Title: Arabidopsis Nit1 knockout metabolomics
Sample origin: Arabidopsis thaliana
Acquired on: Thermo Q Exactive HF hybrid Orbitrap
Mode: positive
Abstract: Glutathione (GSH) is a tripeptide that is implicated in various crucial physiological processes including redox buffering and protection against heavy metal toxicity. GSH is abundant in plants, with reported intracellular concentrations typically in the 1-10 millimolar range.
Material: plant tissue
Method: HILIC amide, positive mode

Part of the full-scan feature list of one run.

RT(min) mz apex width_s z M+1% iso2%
6.79 76.0758 1.8e6 2 - - -
6.79 193.0532 1.3e6 3 - - -
6.79 417.0355 2.5e6 4 1 16 15
6.79 123.9280 1.3e6 2 - - -
6.80 137.0633 5.2e6 2 1 5 4
6.80 299.1163 5.0e6 3 1 13 4
6.80 240.0822 4.3e6 19 1 11 9
6.81 88.0758 3.9e6 10 - - -
6.81 422.1662 3.0e6 3 1 20 -
6.81 443.0956 5.0e6 3 1 18 9
6.81 163.0901 1.8e6 4 - - -
6.82 123.9279 1.6e6 2 - - -
6.85 304.0796 1.5e6 3 - - -
6.85 160.1082 9.6e6 3 1 6 -
6.87 86.0965 5.5e6 3 1 6 -
6.87 182.0580 5.3e6 4 1 8 7
6.87 144.1021 3.8e6 4 1 8 -
6.87 291.9753 3.0e6 3 1 8 23
6.87 375.9366 1.4e6 3 - - -
6.87 518.0592 6.9e6 3 1 20 21
6.87 400.1463 5.7e6 3 1 17 7
6.87 238.0933 4.0e6 3 1 12 7
6.87 438.1023 3.0e6 3 1 23 19
6.87 639.9766 2.9e6 3 1 21 32
6.88 242.0614 7.1e6 3 1 9 7
6.88 204.1056 3.2e6 3 1 8 -
6.89 409.1296 1.2e6 3 - - -
6.91 226.0665 1.6e6 10 1 15 -
6.92 307.0792 1.4e6 3 1 13 -
6.92 354.1187 1.6e6 2 1 19 -
6.93 229.0662 3.3e6 3 1 9 -
6.93 392.0748 2.4e6 2 1 15 4
6.93 430.0305 1.5e6 2 1 18 -
6.94 79.9898 1.4e6 11 - - -
6.96 123.9280 2.8e6 2 - - -
6.96 462.7666 1.7e6 11 - - -
6.96 293.8489 1.5e6 11 - - -
6.97 234.1258 1.7e6 17 - - -
7.00 626.6935 5.3e6 9 1 8 57
7.00 294.8435 4.3e6 11 1 3 5
7.00 710.6551 3.5e6 9 1 20 55
7.00 79.9898 1.7e6 5 - - -
7.01 794.6161 2.2e6 9 1 37 72
7.01 210.8825 1.7e6 12 - - -
7.01 546.7285 1.6e6 10 - - -
7.01 72.7102 1.5e6 11 - - -
7.01 878.5773 1.5e6 9 1 33 85
7.01 184.0196 1.5e6 15 - - -
7.02 188.0509 4.0e6 4 1 7 3
7.03 150.0950 9.5e6 3 1 6 4
7.03 207.1422 8.5e6 4 1 9 -
7.04 282.1781 1.4e6 3 - - -
7.04 119.0898 7.0e6 2 1 2 -
7.04 88.0759 6.2e6 3 - - -
7.05 202.1263 1.0e7 32 1 10 5
7.05 188.1106 4.2e6 30 - - -
7.05 291.9755 2.6e6 3 1 9 25
7.05 130.0865 2.2e6 2 - - -
7.05 441.1796 2.1e6 2 1 19 -
7.05 261.1562 2.1e6 3 1 12 -
7.05 353.1713 1.7e6 2 - - -
7.05 479.1352 1.3e6 3 1 18 -
7.06 353.0637 1.3e6 3 1 19 -
7.08 88.0758 6.9e6 2 - - -
7.08 146.0636 5.6e6 8 - - -
7.09 332.1345 6.6e6 5 1 13 2
7.09 207.0655 5.2e6 3 1 10 -
7.09 290.0641 2.6e6 3 1 10 10
7.09 430.0307 2.4e6 3 1 20 18
7.09 62.0602 2.2e6 2 - - -
7.11 321.0951 7.4e6 3 1 11 7
7.11 194.1178 1.6e6 4 1 12 -
7.12 88.0758 7.5e6 6 1 5 -
7.12 146.1654 3.7e6 28 - - -
7.12 74.0966 3.1e6 5 - - -
7.12 63.0637 2.4e6 3 1 8 -
7.15 326.1450 3.7e6 2 1 12 2
7.15 307.0794 2.1e6 3 1 11 -
7.15 347.0745 1.9e6 2 1 10 -
7.15 342.1414 5.1e6 3 1 12 -
7.15 208.1812 4.3e6 2 1 13 -
7.15 335.0743 3.1e6 9 1 11 13
7.15 380.0973 2.4e6 3 1 20 8
7.15 374.1451 1.9e6 3 1 20 -
7.15 180.0882 1.9e6 3 - - -
7.16 129.1215 7.6e6 4 1 5 25
7.16 396.1771 2.1e6 2 1 20 -
7.18 263.0532 1.0e7 3 1 8 6
7.18 252.2074 6.1e6 2 1 16 -
7.18 118.0653 1.3e6 2 - - -
7.18 118.0864 9.4e6 3 - - -
7.18 146.0604 7.1e6 3 1 10 -
7.19 323.0566 5.5e6 3 1 11 9
7.19 325.1398 5.0e6 3 - - -
7.19 793.3299 3.3e6 3 1 45 13
7.21 386.1307 1.1e7 3 1 16 6
7.21 224.0777 9.1e6 3 1 8 8
7.21 576.2295 5.6e6 2 1 26 -
7.21 504.0436 3.1e6 3 1 20 18
7.21 483.1142 2.7e6 3 1 17 13
7.21 597.1588 2.2e6 2 1 31 10
7.21 466.0877 1.9e6 3 1 17 12
7.22 100.0759 6.2e6 17 1 6 -
7.22 541.9996 2.9e6 2 1 17 24
7.22 146.0813 2.6e6 6 1 8 -
7.22 176.0920 1.9e6 7 - - -
7.22 117.1024 1.4e6 3 - - -
7.22 256.2023 2.2e6 2 1 11 -
7.23 215.1870 1.6e6 3 1 9 -
7.25 88.0758 7.3e6 6 - - -
7.25 282.1201 5.7e6 2 1 12 -
7.25 217.1186 4.9e6 3 1 11 -
7.25 118.0653 1.4e6 20 - - -
7.25 255.0745 1.3e6 3 1 10 5
7.25 215.0506 3.1e6 2 - - -
7.26 260.0536 1.2e7 3 1 8 7
7.26 70.0653 3.2e6 1 - - -
7.26 74.0965 3.1e6 8 - - -
7.26 393.0800 1.8e6 2 - - -
7.26 490.1925 1.7e6 2 1 20 -
7.26 225.9704 1.3e6 3 - - -
7.27 309.0409 3.0e6 3 - - -
7.27 578.2451 2.9e6 3 1 31 -
7.27 279.1110 2.9e6 4 1 10 -
7.27 267.1110 2.3e6 4 - - -
7.27 300.0486 1.7e6 3 - - -
7.27 375.1533 1.4e6 2 - - -
7.27 133.0320 4.7e6 3 - - -
7.27 158.0613 2.7e6 3 - - -
7.27 104.0530 1.5e6 3 - - -
7.28 174.0352 1.1e7 3 1 6 5
7.28 118.0687 1.1e7 3 1 6 4
7.28 271.1513 1.0e7 3 1 13 10
7.28 305.1212 3.5e6 5 1 8 -
7.28 423.1698 2.7e6 5 - - -
7.28 120.0522 1.3e6 3 - - -
7.29 70.0653 1.2e7 3 - - -
7.29 439.2193 6.4e6 3 1 24 -
7.29 300.1659 1.7e6 3 - - -
7.30 123.0554 4.3e6 2 - - -
7.30 203.1030 1.6e6 3 - - -
7.30 578.2085 1.5e6 2 - - -
7.31 304.0798 9.5e6 3 1 14 5
7.31 225.0760 8.8e6 2 1 15 -
7.31 136.0829 8.6e6 3 - - -
7.31 522.2010 6.7e6 2 1 31 -
7.31 207.0654 4.8e6 2 1 15 -
7.31 136.0864 4.2e6 4 - - -
7.31 385.2194 4.0e6 2 - - -
7.31 241.0589 3.5e6 2 - - -
7.31 272.1294 2.2e6 2 1 7 -
7.31 484.1855 2.2e6 2 1 26 -
7.31 522.1414 1.8e6 2 - - -
7.32 444.0991 3.0e6 5 - - -
7.32 432.1870 3.0e6 2 1 24 -
7.32 106.2690 2.6e6 3 - - -
7.32 811.2059 2.4e6 2 1 35 -
7.32 221.0923 1.9e6 3 - - -
7.32 106.2713 1.8e6 3 - - -
7.32 358.1535 1.7e6 2 - - -
7.33 409.1111 1.1e7 3 1 20 -
7.34 309.0409 1.1e7 2 1 11 10
7.34 348.1957 2.3e6 2 1 17 -
7.34 386.1517 1.6e6 1 - - -
7.34 543.1482 1.3e6 2 1 29 -
7.34 100.0759 5.2e6 2 - - -
7.34 74.0966 2.9e6 2 - - -
7.36 263.0532 1.0e7 3 - - -
7.36 260.0535 9.6e6 7 1 8 7
7.36 244.2136 9.5e6 2 1 11 -
7.36 145.0497 2.8e6 3 - - -
7.36 174.0950 1.5e6 22 - - -
7.36 247.0792 1.4e6 3 - - -
7.36 375.0927 8.0e6 3 1 17 3
7.36 227.0431 4.0e6 3 - - -
7.37 380.0778 5.6e6 4 1 24 10
7.37 100.0759 5.0e6 6 - - -
7.37 492.1485 4.6e6 4 1 24 9
7.38 197.0325 3.4e6 3 - - -
7.38 248.0323 2.7e6 4 - - -
7.38 181.0585 1.7e6 3 - - -
7.38 111.0554 1.5e6 4 - - -
7.38 147.1130 2.1e6 6 - - -
7.39 123.0669 7.3e6 3 - - -
7.39 379.0829 4.0e6 4 - - -
7.39 160.0970 2.5e6 4 - - -
7.39 465.1199 2.3e6 3 1 16 -
7.39 363.0692 2.0e6 3 1 8 -
7.39 123.0629 1.4e6 2 - - -
7.40 237.0848 4.0e6 3 - - -
7.40 284.0899 2.6e6 6 1 12 -
7.40 215.1026 2.6e6 3 1 8 -
7.40 319.0795 2.4e6 3 - - -
7.40 316.1252 1.4e6 3 - - -
7.41 212.1761 8.5e6 3 1 14 -
7.41 305.1211 4.6e6 2 1 12 -
7.41 246.0200 4.2e6 3 1 7 11
7.41 397.0748 3.7e6 5 1 15 -
7.41 427.1215 3.2e6 3 1 20 -
7.41 332.1345 2.9e6 5 - - -
7.41 414.0522 2.0e6 5 - - -
7.41 208.0641 1.3e6 3 - - -
7.41 234.0201 7.1e6 6 - - -
7.41 242.0428 4.4e6 4 1 11 9
7.41 359.0856 2.2e6 2 - - -
7.41 244.0795 2.2e6 6 - - -
7.42 127.0391 3.2e6 12 - - -
7.42 405.1165 3.1e6 5 1 20 -
7.42 291.1667 2.6e6 9 1 16 -
7.43 198.0975 7.0e6 12 - - -
7.43 553.1802 6.1e6 2 1 27 9
7.43 85.0286 3.4e6 11 - - -
7.43 130.0501 2.7e6 3 - - -
7.43 249.0374 1.9e6 8 - - -
7.43 200.0324 1.9e6 5 - - -
7.43 537.2062 1.4e6 2 1 22 -
7.43 97.0286 1.3e6 8 - - -
7.43 145.0498 5.1e6 9 1 6 -
7.43 116.0708 3.3e6 4 - - -
7.43 319.1405 1.5e6 3 - - -
7.44 124.0871 3.4e6 3 1 5 -
7.45 283.1326 1.6e6 3 1 15 -
7.45 72.0446 5.5e6 2 - - -
7.45 201.1713 5.1e6 3 1 8 -
7.45 236.0566 4.1e6 3 1 7 -
7.45 274.0125 1.5e6 3 - - -
7.46 339.0482 5.5e6 3 1 13 -
7.46 134.0813 3.5e6 5 1 6 -
7.46 74.0966 2.9e6 4 - - -
7.46 240.1345 1.8e6 3 - - -
7.46 323.0742 1.6e6 3 - - -
7.47 319.1004 1.2e7 2 1 13 1
7.47 349.0901 6.5e6 2 1 12 -
7.47 314.1450 3.1e6 5 - - -
7.47 432.1575 1.7e6 2 - - -
7.47 333.1162 1.6e6 2 - - -
7.47 334.1801 1.3e6 3 - - -
7.47 100.0759 5.0e6 3 - - -
7.47 147.0897 4.6e6 3 1 9 -
7.47 128.0820 1.5e6 3 - - -
7.47 413.1692 1.4e6 2 - - -
7.49 277.1222 6.0e6 2 1 12 -
7.49 394.2012 4.0e6 3 1 20 -
7.49 162.0221 2.5e6 2 - - -
7.49 163.0603 1.9e6 11 - - -
7.49 527.9837 1.8e6 2 - - -
7.49 188.1284 1.3e6 4 - - -
7.50 286.1500 3.9e6 5 - - -
7.50 149.0633 2.8e6 3 - - -
7.50 204.0870 2.6e6 3 1 10 -
7.50 404.1557 2.4e6 2 1 22 -
7.50 310.1290 2.2e6 2 - - -
7.50 284.0625 2.2e6 2 - - -
7.50 199.1808 2.2e6 3 - - -
7.50 490.0279 8.9e6 3 1 15 17
7.50 378.1400 7.8e6 2 1 19 -
7.50 142.0687 7.6e6 3 1 8 -
7.50 240.1268 7.0e6 3 1 8 5
7.50 410.0710 4.6e6 3 1 16 11
7.50 158.0814 4.3e6 3 1 6 -
7.50 246.1340 4.2e6 3 1 9 -
7.50 96.0809 3.6e6 3 - - -
7.50 515.2245 3.3e6 2 1 25 -
7.50 196.0642 3.1e6 3 - - -
7.50 97.0888 2.8e6 3 - - -
7.50 474.0539 2.7e6 4 1 11 -
7.50 339.0937 2.5e6 2 1 16 -
7.50 394.0970 2.4e6 4 1 14 -
7.50 219.1343 2.2e6 3 1 11 -
7.50 199.0604 2.1e6 2 - - -
7.50 237.0873 2.1e6 2 - - -
7.50 497.1298 2.0e6 3 1 22 14
7.50 472.2008 1.8e6 3 - - -
7.50 143.0766 1.6e6 2 - - -
7.50 335.1607 1.6e6 3 1 27 -
7.50 142.0865 1.5e6 3 - - -
7.50 176.0920 1.4e6 3 - - -
7.50 139.0391 1.4e6 3 - - -
7.50 354.1044 1.3e6 2 - - -
7.50 245.1498 1.3e6 2 - - -
7.51 398.2291 2.5e6 3 1 22 -
7.51 192.0513 2.5e6 3 - - -
7.52 176.0743 1.8e6 3 - - -
7.52 220.0641 8.3e6 2 - - -
7.52 280.1759 6.6e6 3 1 11 -
7.52 98.0602 6.3e6 2 1 11 -
7.52 148.0967 2.9e6 6 1 6 -
7.52 312.1479 2.5e6 1 - - -
7.52 160.1082 2.5e6 2 - - -
7.52 324.1051 2.2e6 2 - - -
7.52 217.1187 1.6e6 3 - - -
7.52 120.0657 1.5e6 3 - - -
7.52 146.0818 1.4e6 5 - - -
7.53 299.0557 1.0e7 2 1 10 11
7.53 182.0815 9.4e6 2 1 9 -
7.53 391.1272 7.6e6 2 - - -
7.53 399.0694 4.1e6 4 - - -
7.53 375.1532 3.9e6 2 1 17 -
7.53 217.0508 3.7e6 2 - - -
7.53 553.1802 3.3e6 3 - - -
7.53 383.0955 1.9e6 2 1 16 -
7.53 537.2065 1.8e6 2 1 22 -
7.53 569.1510 1.7e6 2 - - -
7.53 102.0551 1.5e6 4 - - -
7.54 291.1054 1.2e7 2 1 11 -
7.54 307.0794 6.4e6 2 - - -
7.54 249.0373 4.3e6 2 - - -
7.54 335.0743 4.3e6 2 - - -
7.54 333.1162 3.1e6 2 - - -
7.54 349.0901 2.5e6 1 - - -
7.54 512.0099 2.3e6 2 - - -
7.54 146.1653 1.9e6 2 - - -
7.54 233.0635 8.9e6 2 1 7 -
7.54 496.0359 2.6e6 2 - - -
7.54 185.1651 1.5e6 2 - - -
7.54 244.0795 1.4e6 2 - - -
7.56 298.0255 4.8e6 1 - - -
7.56 236.1317 3.4e6 7 1 10 -
7.56 294.9394 2.9e6 2 - - -
7.56 362.9269 2.8e6 2 - - -
7.56 230.0379 2.6e6 2 - - -
7.56 430.9145 1.5e6 2 - - -
7.56 158.9643 7.8e6 2 - - -
7.56 617.9952 2.2e6 3 - - -
7.56 391.9980 1.8e6 2 - - -
7.57 236.0719 4.5e6 3 1 12 7
7.57 324.0105 3.6e6 2 1 7 -
7.57 174.0140 1.4e6 3 - - -
7.57 160.0347 7.9e6 3 1 6 -
7.57 64.0161 7.0e6 4 - - -
7.57 550.0079 5.6e6 2 1 19 13
7.57 362.0708 4.9e6 2 1 13 -
7.57 242.9856 2.3e6 3 - - -
7.57 184.0406 2.3e6 4 - - -
7.57 268.9625 1.6e6 2 - - -
7.58 187.1135 9.6e6 1 1 9 -
7.58 177.1562 7.2e6 1 - - -
7.58 200.9749 3.2e6 3 - - -
7.58 274.0901 3.1e6 4 1 16 -
7.58 195.0244 2.5e6 3 - - -
7.58 182.0613 2.1e6 4 - - -
7.58 224.1083 1.5e6 4 - - -
7.58 150.9980 1.4e6 3 - - -
7.59 86.0602 6.7e6 2 - - -
7.59 70.0653 1.0e7 2 - - -
7.59 138.0527 4.8e6 2 - - -
7.60 178.9929 1.1e7 4 1 7 -
7.60 87.0442 1.0e7 2 - - -
7.60 132.0479 9.9e6 2 1 7 -
7.60 213.0373 8.3e6 2 1 9 -
7.60 221.0036 8.0e6 6 - - -
7.60 182.0306 4.3e6 6 - - -
7.60 154.1680 3.0e6 3 - - -
7.60 258.1139 2.6e6 4 - - -
7.60 217.0507 2.4e6 3 - - -
7.60 116.0652 1.8e6 4 - - -
7.60 205.0686 1.7e6 6 - - -
7.60 216.1428 1.3e6 4 - - -
7.61 347.1318 9.2e6 4 1 14 -
7.61 72.0809 7.6e6 4 - - -
7.61 275.0675 6.6e6 4 - - -
7.61 319.1004 6.3e6 6 1 13 -
7.61 468.0046 5.2e6 6 1 16 14
7.61 276.0033 4.7e6 5 - - -
7.61 693.0720 4.2e6 4 1 24 19
7.61 114.0375 4.1e6 6 - - -
7.61 446.0225 3.2e6 5 - - -
7.61 98.0602 3.1e6 3 - - -
7.61 192.0303 3.1e6 4 - - -
7.61 342.1764 3.1e6 5 1 10 -
7.61 329.1380 3.0e6 4 - - -
7.61 366.0658 2.6e6 6 - - -
7.61 218.0284 2.5e6 6 - - -
7.61 441.0680 2.4e6 5 - - -
7.61 317.1204 2.3e6 4 - - -
7.61 130.0323 2.2e6 5 - - -
7.61 347.0954 2.1e6 5 - - -
7.61 200.0180 1.7e6 4 - - -
7.61 409.1701 1.7e6 4 - - -
7.61 190.9929 1.6e6 4 - - -
7.61 424.0406 1.6e6 4 - - -
7.61 180.0315 1.3e6 6 - - -
7.61 553.1197 1.3e6 4 1 20 -
7.61 638.0235 1.3e6 2 - - -
7.61 240.0506 5.0e6 5 1 11 -
7.61 168.0456 4.6e6 6 1 6 6
7.61 201.0372 1.4e6 4 - - -
7.62 130.0865 4.0e6 5 - - -
7.62 303.0513 1.3e6 4 - - -
7.63 344.0838 6.3e6 5 - - -
7.63 170.0484 4.8e6 5 - - -
7.63 353.1713 4.5e6 5 - - -
7.63 240.0846 3.8e6 5 - - -
7.63 257.0634 3.8e6 4 - - -
7.63 286.1403 3.7e6 4 1 13 -
7.63 423.1110 3.4e6 3 - - -
7.63 130.0501 3.3e6 4 - - -
7.63 118.0322 3.2e6 5 - - -
7.63 319.1294 2.1e6 4 - - -
7.63 199.0217 1.7e6 4 - - -
